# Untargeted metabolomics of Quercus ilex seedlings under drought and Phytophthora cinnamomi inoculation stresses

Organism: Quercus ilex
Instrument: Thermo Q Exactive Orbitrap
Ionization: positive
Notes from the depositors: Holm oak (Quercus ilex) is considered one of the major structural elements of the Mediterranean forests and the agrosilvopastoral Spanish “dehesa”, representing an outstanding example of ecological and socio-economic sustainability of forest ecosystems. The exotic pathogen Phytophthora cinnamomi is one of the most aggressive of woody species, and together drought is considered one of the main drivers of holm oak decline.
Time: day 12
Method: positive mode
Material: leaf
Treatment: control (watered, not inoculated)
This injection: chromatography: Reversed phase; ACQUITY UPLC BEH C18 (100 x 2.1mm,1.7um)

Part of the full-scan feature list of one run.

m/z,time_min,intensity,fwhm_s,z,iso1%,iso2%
349.1487,5.87,2.7e6,5,-,-,-
434.2741,5.87,2.5e6,3,-,-,-
241.1429,5.87,2.3e6,4,-,-,-
191.0910,5.87,2.3e6,4,-,-,-
432.1643,5.87,2.1e6,3,-,-,-
413.1778,5.87,1.9e6,3,-,-,-
471.1830,5.87,1.8e6,5,-,-,-
267.1222,5.87,1.3e6,2,-,-,-
404.2271,5.87,1.2e6,4,-,-,-
417.2815,5.87,1.1e6,3,-,-,-
207.1376,5.88,7.8e6,5,1,14,-
216.1590,5.88,5.4e6,4,-,-,-
397.1849,5.88,3.0e6,6,1,22,-
147.1165,5.88,2.5e6,5,-,-,-
389.2162,5.88,2.5e6,5,-,-,-
114.0911,5.88,2.1e6,4,-,-,-
493.1671,5.88,1.7e6,3,-,-,-
476.2114,5.88,1.6e6,3,-,-,-
238.1409,5.88,1.6e6,3,-,-,-
231.1950,5.88,1.5e6,3,-,-,-
449.1071,5.88,1.3e6,5,-,-,-
379.1743,5.88,1.2e6,7,-,-,-
501.2296,5.88,1.2e6,10,-,-,-
473.1695,5.88,1.1e6,5,-,-,-
153.1271,5.90,8.2e6,6,1,11,-
586.3058,5.90,8.0e6,4,1,27,-
631.1282,5.90,7.4e6,4,1,31,-
304.1168,5.90,4.6e6,4,2,30,-
302.6904,5.90,4.5e6,3,-,-,-
583.4532,5.90,3.6e6,3,-,-,-
611.4844,5.90,3.1e6,3,1,39,-
653.1101,5.90,1.6e6,3,-,-,-
622.1905,5.90,1.1e6,3,-,-,-
539.2689,5.91,4.3e6,4,1,27,-
435.2220,5.91,3.9e6,4,1,25,-
556.2957,5.91,1.4e6,4,-,-,-
551.2687,5.91,1.1e6,4,-,-,-
219.1012,5.92,3.4e6,4,-,-,-
233.1168,5.92,2.6e6,3,-,-,-
163.1114,5.92,2.5e6,4,-,-,-
461.8559,5.92,2.0e6,3,-,-,-
453.1724,5.92,1.8e6,3,-,-,-
283.1535,5.92,1.7e6,4,-,-,-
179.1426,5.92,1.3e6,4,-,-,-
289.1641,5.92,1.2e6,5,-,-,-
251.1274,5.92,1.1e6,5,-,-,-
211.1689,5.94,8.9e6,5,-,-,-
496.1592,5.94,6.8e6,3,-,-,-
350.2167,5.94,5.0e6,6,1,16,-
459.1254,5.94,4.4e6,3,-,-,-
231.1351,5.94,3.8e6,2,-,-,-
413.2143,5.94,1.9e6,4,-,-,-
313.1319,5.94,1.5e6,6,-,-,-
449.0706,5.94,1.5e6,4,-,-,-
529.2609,5.94,1.4e6,6,-,-,-
401.1584,5.94,1.4e6,3,-,-,-
99.0802,5.94,1.2e6,8,-,-,-
369.1513,5.94,1.2e6,4,-,-,-
299.1485,5.95,6.7e6,4,-,-,-
165.0754,5.95,2.9e6,4,-,-,-
627.2401,5.95,2.8e6,4,1,37,-
107.0488,5.95,2.2e6,4,-,-,-
523.1778,5.95,1.8e6,3,-,-,-
475.0899,5.95,1.2e6,3,-,-,-
378.2479,5.95,1.1e6,5,-,-,-
401.2867,5.96,5.5e6,5,1,20,-
531.2401,5.96,4.3e6,3,1,21,-
293.1015,5.96,3.9e6,4,-,-,-
135.0801,5.96,3.6e6,5,-,-,-
485.1984,5.96,3.4e6,8,1,21,-
429.1740,5.96,3.3e6,6,1,22,-
405.1285,5.96,3.2e6,3,-,-,-
543.1488,5.96,2.9e6,3,-,-,-
379.3047,5.96,2.5e6,5,1,21,-
481.2270,5.96,2.4e6,5,1,19,-
421.1461,5.96,2.3e6,5,1,23,-
446.2009,5.96,1.6e6,4,-,-,-
333.1902,5.96,1.6e6,7,-,-,-
560.1752,5.96,1.5e6,3,-,-,-
315.0705,5.96,1.3e6,4,-,-,-
442.2273,5.96,1.3e6,3,-,-,-
565.1306,5.96,1.3e6,3,-,-,-
309.1327,5.96,1.3e6,5,-,-,-
121.1009,5.98,9.5e6,4,-,-,-
399.2710,5.98,6.5e6,4,1,23,-
345.1327,5.98,5.9e6,3,-,-,-
347.1483,5.98,5.9e6,4,-,-,-
595.2137,5.98,5.0e6,3,-,-,-
375.1431,5.98,4.4e6,4,-,-,-
95.0853,5.98,4.3e6,4,-,-,-
131.0489,5.98,4.1e6,5,-,-,-
175.1478,5.98,3.8e6,7,1,17,-
163.0601,5.98,3.7e6,13,-,-,-
459.1877,5.98,3.2e6,4,-,-,-
395.2035,5.98,2.6e6,3,-,-,-
93.0697,5.98,2.2e6,4,-,-,-
475.1777,5.98,1.8e6,5,-,-,-
508.2142,5.98,1.7e6,5,-,-,-
309.0963,5.98,1.6e6,4,-,-,-
425.2008,5.98,1.5e6,3,-,-,-
420.2948,5.98,1.4e6,3,-,-,-
201.1635,5.98,1.4e6,4,-,-,-
269.1718,5.98,1.4e6,3,-,-,-
377.2890,5.98,1.3e6,4,-,-,-
357.1879,5.98,1.1e6,5,-,-,-
137.0958,5.99,9.1e6,3,1,10,-
147.0438,5.99,3.2e6,5,-,-,-
416.2633,5.99,3.2e6,3,-,-,-
149.1322,5.99,2.9e6,4,-,-,-
247.1300,5.99,2.1e6,5,-,-,-
377.1589,5.99,1.9e6,4,-,-,-
561.1939,5.99,1.6e6,3,-,-,-
163.1478,5.99,1.5e6,5,-,-,-
315.2274,5.99,1.5e6,3,-,-,-
145.1009,5.99,1.4e6,4,-,-,-
274.2372,5.99,1.3e6,5,-,-,-
439.2295,5.99,1.2e6,5,-,-,-
163.0750,6.00,5.0e6,6,1,13,-
476.2116,6.00,3.6e6,4,-,-,-
221.1169,6.00,3.5e6,4,-,-,-
452.2482,6.00,2.7e6,9,1,21,-
337.2091,6.00,2.1e6,3,-,-,-
403.1567,6.00,2.0e6,3,-,-,-
385.1636,6.00,1.7e6,4,-,-,-
509.2203,6.00,1.5e6,5,-,-,-
335.1331,6.00,1.5e6,6,-,-,-
313.1430,6.00,1.5e6,3,-,-,-
181.0857,6.00,1.4e6,5,-,-,-
317.0287,6.00,1.1e6,5,-,-,-
253.1771,6.00,1.1e6,8,-,-,-
413.1776,6.01,9.2e6,4,1,21,-
249.1457,6.01,7.0e6,5,1,13,-
171.1488,6.01,5.2e6,3,-,-,-
345.1691,6.01,3.9e6,5,1,23,-
459.2009,6.01,3.5e6,3,-,-,-
473.1622,6.01,3.2e6,3,-,-,-
343.1534,6.01,3.2e6,4,-,-,-
441.1901,6.01,2.6e6,3,-,-,-
506.2236,6.01,1.7e6,3,-,-,-
168.1016,6.01,1.7e6,3,-,-,-
195.1016,6.01,1.6e6,4,-,-,-
193.0493,6.01,1.5e6,4,-,-,-
591.1739,6.01,1.5e6,3,-,-,-
287.0545,6.03,5.4e6,4,-,-,-
471.0889,6.03,5.3e6,3,1,20,-
340.2589,6.03,3.4e6,3,2,41,-
211.0961,6.03,3.2e6,5,-,-,-
373.1832,6.03,2.2e6,5,-,-,-
195.0865,6.03,1.9e6,12,-,-,-
181.0707,6.03,1.8e6,12,-,-,-
461.1621,6.03,1.5e6,3,-,-,-
615.1334,6.03,1.3e6,3,-,-,-
416.7970,6.04,8.3e6,3,2,49,-
547.2352,6.04,6.2e6,5,1,24,-
495.2427,6.04,4.7e6,3,1,25,-
327.1585,6.04,4.1e6,3,1,22,-
427.1569,6.04,3.3e6,4,-,-,-
810.6049,6.04,2.6e6,3,1,55,-
545.2560,6.04,2.6e6,5,1,27,-
512.2691,6.04,2.6e6,5,1,28,-
471.1833,6.04,1.3e6,5,-,-,-
359.1481,6.04,1.3e6,9,-,-,-
267.0985,6.04,1.2e6,3,-,-,-
417.2112,6.06,2.9e6,12,1,24,-
359.2786,6.06,2.4e6,4,-,-,-
585.1229,6.06,1.7e6,3,-,-,-
371.1683,6.06,1.2e6,8,-,-,-
556.2955,6.07,7.5e6,3,1,31,-
289.1117,6.07,3.0e6,4,-,-,-
543.2404,6.07,1.5e6,4,-,-,-
229.1794,6.07,1.3e6,6,-,-,-
483.1835,6.07,1.1e6,3,-,-,-
279.1587,6.07,1.1e6,7,-,-,-
225.1482,6.08,1.0e7,4,1,13,-
341.1379,6.08,4.4e6,3,1,21,-
489.2301,6.08,3.4e6,5,1,23,-
361.1640,6.08,3.1e6,4,-,-,-
427.1932,6.08,3.0e6,10,1,21,-
179.1427,6.08,3.0e6,5,-,-,-
406.2429,6.08,2.8e6,4,-,-,-
477.1936,6.08,1.5e6,4,-,-,-
461.1434,6.08,1.4e6,2,-,-,-
543.1831,6.08,1.3e6,3,-,-,-
479.1176,6.10,8.1e6,4,1,26,-
509.1282,6.10,3.2e6,3,-,-,-
501.0995,6.10,3.1e6,4,1,23,-
417.2816,6.10,2.0e6,7,1,19,-
317.0650,6.10,1.9e6,5,-,-,-
325.1277,6.10,1.1e6,5,-,-,-
409.1463,6.10,1.1e6,3,-,-,-
669.2719,6.10,1.0e6,3,-,-,-
501.2298,6.11,8.5e6,5,1,26,-
134.9962,6.11,4.4e6,106,-,-,-
441.2089,6.11,2.0e6,4,-,-,-
353.1584,6.11,1.4e6,10,-,-,-
137.1323,6.12,6.2e6,4,1,10,-
587.2300,6.12,2.5e6,4,-,-,-
343.1727,6.12,2.2e6,7,-,-,-
579.2207,6.12,2.2e6,6,1,36,-
389.1799,6.12,1.9e6,7,-,-,-
